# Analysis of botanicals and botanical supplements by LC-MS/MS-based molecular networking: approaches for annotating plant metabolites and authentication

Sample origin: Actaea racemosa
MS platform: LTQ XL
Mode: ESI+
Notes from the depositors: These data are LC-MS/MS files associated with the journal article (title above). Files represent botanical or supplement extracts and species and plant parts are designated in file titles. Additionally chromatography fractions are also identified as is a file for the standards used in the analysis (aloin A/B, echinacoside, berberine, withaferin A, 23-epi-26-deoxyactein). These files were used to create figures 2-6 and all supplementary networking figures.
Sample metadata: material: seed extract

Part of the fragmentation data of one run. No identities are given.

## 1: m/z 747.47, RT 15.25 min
729.52	100
687.60	69
511.43	48
451.59	44
433.49	43
469.57	34
493.39	26
529.55	20
669.48	20
415.38	19
361.44	16
397.30	16
379.38	15
703.87	8

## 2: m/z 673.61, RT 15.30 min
655.60	100
658.53	66
643.48	34
640.53	30
656.58	20
615.66	13
629.60	12
625.54	12
659.66	9
611.47	8
597.38	6
644.57	6
612.60	6
509.35	5

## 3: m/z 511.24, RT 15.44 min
451.36	100
433.41	98
493.43	85
397.35	29
415.47	19
379.41	17
405.49	15
475.35	14
285.23	11
393.39	8
395.45	8
377.50	8
483.37	6
335.29	6

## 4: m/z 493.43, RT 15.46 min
433.46	100
415.44	41
379.35	21
475.47	18
361.40	6
377.47	4
267.41	3
405.48	3
397.41	3
319.28	3
287.23	2
317.46	2
291.31	2
241.12	2

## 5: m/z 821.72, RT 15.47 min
803.63	100
777.64	73
759.58	65
705.43	61
717.56	12
645.64	6
785.57	5
699.56	4
675.58	4
603.71	3
735.85	3
639.54	3
585.55	3
609.60	2

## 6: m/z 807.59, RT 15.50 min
789.62	100
763.59	26
745.72	21
685.72	6
729.74	6
703.69	5
787.72	4
571.61	3
744.94	3
747.43	2
553.54	2
589.50	2
645.76	2
743.63	1

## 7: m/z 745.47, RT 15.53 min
727.55	100
701.57	95
685.59	79
641.60	55
509.55	35
449.49	26
709.53	21
745.76	19
667.61	17
527.43	16
623.62	11
431.47	10
659.65	9
683.61	8

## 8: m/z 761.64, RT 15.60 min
717.61	100
743.57	94
543.58	49
699.60	42
525.57	25
657.60	12
675.68	5
507.60	4
639.50	3
685.53	2
718.66	2
701.65	2
744.42	2
659.78	2

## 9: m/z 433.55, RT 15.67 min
415.42	100
363.42	15
405.47	14
331.35	12
317.46	11
343.40	9
387.51	9
345.24	9
361.48	9
237.22	7
335.45	7
307.36	7
291.38	7
251.01	7

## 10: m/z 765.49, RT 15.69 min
669.60	100
747.52	93
687.57	69
433.55	66
451.59	57
705.57	39
469.49	24
721.58	23
547.54	16
415.53	15
679.60	15
529.31	15
397.60	13
379.22	10

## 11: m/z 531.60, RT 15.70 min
351.33	100
513.51	21
352.51	17
471.48	16
453.45	12
203.10	8
435.49	8
369.43	7
411.52	7
495.37	4
370.53	4
501.21	3
483.65	3
363.43	2

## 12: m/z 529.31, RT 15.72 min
511.42	100
469.42	60
451.38	45
433.39	34
493.52	25
415.47	21
397.30	7
379.32	5
351.53	4
475.44	3
265.24	3
361.39	2
277.13	2
377.33	2

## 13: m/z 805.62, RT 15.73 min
787.62	100
761.61	32
743.60	21
683.61	8
701.63	7
569.52	4
727.60	4
551.55	3
587.58	3
745.77	2
586.82	1

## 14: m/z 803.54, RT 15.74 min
759.64	100
585.59	94
699.60	26
785.66	21
525.47	15
741.71	12
743.62	8
681.64	8
567.54	6
725.52	2
717.60	2
507.45	2
639.60	2
773.85	1

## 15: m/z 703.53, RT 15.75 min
659.48	100
685.45	32
467.49	22
449.42	22
413.46	16
667.42	9
395.50	8
431.35	8
631.45	8
485.49	7
643.56	7
377.39	7
613.45	6
391.45	5

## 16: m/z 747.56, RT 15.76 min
687.61	100
469.57	30
729.62	18
433.38	17
451.34	17
511.56	14
529.59	12
703.63	8
669.54	7
415.39	7
493.57	5
528.98	4
711.49	3
685.65	3

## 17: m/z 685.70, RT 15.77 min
685.60	100
641.54	72
449.46	39
467.41	22
667.54	21
431.41	17
395.31	5
413.44	5
642.65	4
595.54	4
333.36	4
625.52	3
649.32	3
617.70	3

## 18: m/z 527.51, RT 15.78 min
509.51	100
449.45	51
467.42	50
431.41	16
491.50	13
413.54	7
395.34	7
377.44	4
409.37	3
481.51	3
333.36	2
403.52	2
283.28	2
375.47	2

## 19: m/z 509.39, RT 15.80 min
481.44	100
449.52	71
453.43	71
431.43	59
491.63	44
463.47	16
403.40	14
467.40	12
413.43	11
375.43	9
391.42	9
395.41	7
377.52	7
253.26	7

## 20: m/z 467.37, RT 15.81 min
449.49	100
431.52	36
377.52	10
395.40	10
413.43	8
439.45	7
393.42	7
379.21	6
421.38	6
389.52	5
325.26	5
409.42	4
359.41	4
307.35	4

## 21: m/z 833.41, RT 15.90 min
815.68	100
773.64	61
789.67	32
729.60	28
833.70	22
814.85	14
755.53	14
754.71	12
797.13	12
469.58	11
803.62	11
622.93	9
753.48	9
585.53	9

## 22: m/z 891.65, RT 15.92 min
847.72	100
803.66	75
743.67	40
873.53	34
569.66	29
587.68	23
831.71	17
787.66	15
761.60	13
829.68	12
509.63	11
527.54	10
683.36	7
725.70	7

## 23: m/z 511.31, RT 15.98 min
493.39	100
433.50	96
451.41	73
415.45	29
397.30	20
379.44	14
475.43	9
405.45	9
395.42	8
295.25	6
483.34	5
285.36	5
335.22	5
333.43	4

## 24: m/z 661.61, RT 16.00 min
601.71	100
643.59	34
451.44	21
433.39	20
601.06	14
415.50	12
583.43	6
511.34	6
547.39	6
493.57	5
469.51	5
387.39	3
361.38	3
333.32	3

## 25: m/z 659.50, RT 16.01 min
641.57	100
599.54	93
431.57	37
449.47	35
509.52	25
491.50	25
581.54	25
467.40	15
623.58	12
413.56	8
393.44	8
563.67	7
545.50	6
371.37	6

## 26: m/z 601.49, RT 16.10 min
451.49	100
433.52	99
583.49	72
469.57	67
415.43	29
361.35	26
335.28	23
381.45	22
363.41	22
289.27	20
251.13	19
379.41	17
345.40	16
565.57	16

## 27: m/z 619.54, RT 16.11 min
601.54	100
547.51	13
469.33	12
451.33	12
583.55	9
433.51	7
385.46	3
363.38	3
349.41	3
381.42	3
311.17	3
487.59	3
415.48	2
367.27	2

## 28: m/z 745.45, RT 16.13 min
727.69	100
701.56	52
685.56	21
683.67	13
667.62	9
709.50	8
527.64	8
431.42	8
509.44	8
727.00	7
641.72	7
491.45	7
449.40	5
623.76	4

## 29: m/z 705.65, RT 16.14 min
645.68	100
615.46	28
451.51	27
669.52	20
687.51	14
644.80	14
433.41	14
627.74	12
643.45	7
469.48	6
661.62	6
397.42	5
629.56	4
487.52	4

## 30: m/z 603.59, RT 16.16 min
435.46	100
453.44	96
585.56	59
271.34	45
471.42	43
289.31	29
253.28	24
417.33	21
399.49	17
567.46	15
381.42	15
363.47	14
365.50	12
383.54	12
